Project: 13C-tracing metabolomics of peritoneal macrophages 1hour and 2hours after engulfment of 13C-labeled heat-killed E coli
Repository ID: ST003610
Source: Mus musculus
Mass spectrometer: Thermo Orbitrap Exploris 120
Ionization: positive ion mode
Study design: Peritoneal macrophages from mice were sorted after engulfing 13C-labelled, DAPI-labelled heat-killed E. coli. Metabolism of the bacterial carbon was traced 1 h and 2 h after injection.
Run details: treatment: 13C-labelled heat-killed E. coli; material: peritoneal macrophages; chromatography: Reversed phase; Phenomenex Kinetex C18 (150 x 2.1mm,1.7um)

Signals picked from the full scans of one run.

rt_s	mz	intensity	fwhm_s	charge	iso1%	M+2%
102	153.139	1.2e5	4	-	-	-
102	300.192	1.2e5	2	-	-	-
102	563.609	1.0e5	1	3	87	-
102	578.553	9.9e4	1	-	-	-
102	924.880	9.6e4	1	-	-	-
102	924.680	9.5e4	1	-	-	-
102	418.238	9.1e4	1	-	-	-
102	646.770	8.8e4	1	-	-	-
102	263.935	8.3e4	1	-	-	-
102	314.181	7.8e4	1	-	-	-
102	646.627	7.7e4	1	-	-	-
102	242.175	7.5e4	1	3	59	-
102	754.398	7.0e4	1	-	-	-
102	217.105	6.8e4	1	-	-	-
102	646.914	6.8e4	1	-	-	-
102	195.123	5.7e4	1	-	-	-
102	351.243	5.5e4	1	-	-	-
102	526.361	5.5e4	1	2	74	-
102	346.442	3.3e5	1	-	-	-
102	461.253	2.2e5	1	3	90	-
102	430.235	1.2e5	1	-	-	-
102	252.678	9.6e4	1	-	-	-
102	585.139	9.0e4	1	-	-	-
102	706.368	8.8e4	1	-	-	-
102	345.144	8.0e4	1	-	-	-
102	371.453	7.8e4	1	-	-	-
102	313.122	7.1e4	1	-	-	-
102	646.484	6.7e4	1	-	-	-
102	336.568	6.7e4	1	-	-	-
102	890.204	6.1e4	1	-	-	-
102	252.929	5.9e4	1	-	-	-
102	253.118	3.4e5	1	1	13	-
102	280.129	2.8e5	1	-	-	-
102	499.772	2.2e5	1	-	-	-
102	573.817	1.6e5	1	-	-	-
102	399.818	1.3e5	1	-	-	-
102	584.973	8.2e4	1	-	-	-
102	293.191	8.0e4	1	-	-	-
102	235.111	7.8e4	1	-	-	-
103	229.155	8.5e5	2	1	11	-
103	409.219	8.2e5	1	3	58	-
103	366.205	2.6e5	1	3	63	-
103	290.152	2.2e5	1	-	-	-
103	499.521	2.1e5	1	2	54	-
103	294.145	1.7e5	1	-	-	-
103	400.018	1.2e5	1	-	-	-
103	613.325	1.1e5	2	2	72	-
103	467.252	8.8e4	1	-	-	-
103	400.219	6.6e4	1	-	-	-
103	687.363	6.4e4	1	-	-	-
103	290.189	6.1e4	1	3	53	-
103	223.108	2.8e5	1	-	-	-
103	445.243	1.9e5	1	-	-	-
103	556.303	1.9e5	1	1	48	-
103	239.149	1.5e5	2	-	-	-
103	318.148	6.6e4	1	-	-	-
103	629.826	5.9e4	1	2	97	-
103	294.861	9.2e5	1	3	50	-
103	146.118	6.3e5	1	1	6	-
103	460.496	6.2e5	1	2	47	-
103	267.134	6.2e5	1	1	14	-
103	460.746	5.9e5	1	-	-	-
103	613.659	3.7e5	1	3	98	-
103	556.551	3.2e5	1	2	49	-
103	434.034	3.2e5	1	-	-	-
103	542.291	2.9e5	1	-	-	-
103	216.134	2.8e5	1	-	-	-
103	542.040	2.6e5	1	2	76	-
103	433.833	2.6e5	1	-	-	-
103	441.788	2.5e5	1	2	51	-
103	445.442	2.4e5	1	-	-	-
103	445.842	1.7e5	1	-	-	-
103	292.192	1.6e5	2	2	41	-
103	199.108	1.5e5	1	-	-	-
103	434.234	1.3e5	1	-	-	-
103	275.160	1.1e5	1	-	-	-
103	565.603	1.1e5	1	3	77	-
103	292.443	9.9e4	1	-	-	-
103	574.306	9.0e4	1	-	-	-
103	459.645	9.0e4	1	-	-	-
103	262.119	7.1e4	2	-	-	-
103	457.731	7.0e4	1	-	-	-
103	599.315	6.8e4	1	-	-	-
103	434.435	6.2e4	1	-	-	-
103	277.118	6.1e4	1	-	-	-
103	464.250	5.5e4	1	-	-	-
103	517.277	6.7e5	1	2	96	-
103	517.527	6.3e5	1	2	48	-
103	237.123	5.1e5	1	1	13	-
103	280.186	3.4e5	1	3	52	-
103	556.800	3.1e5	1	-	-	-
103	445.642	3.0e5	1	-	-	-
103	281.113	2.0e5	1	-	-	-
103	689.368	1.7e5	1	3	119	-
103	283.175	1.7e5	1	-	-	-
103	295.129	1.4e5	1	-	-	-
103	281.185	1.3e5	1	-	-	-
103	309.536	1.1e5	1	-	-	-
103	648.855	8.3e4	1	-	-	-
103	519.285	8.2e4	1	-	-	-
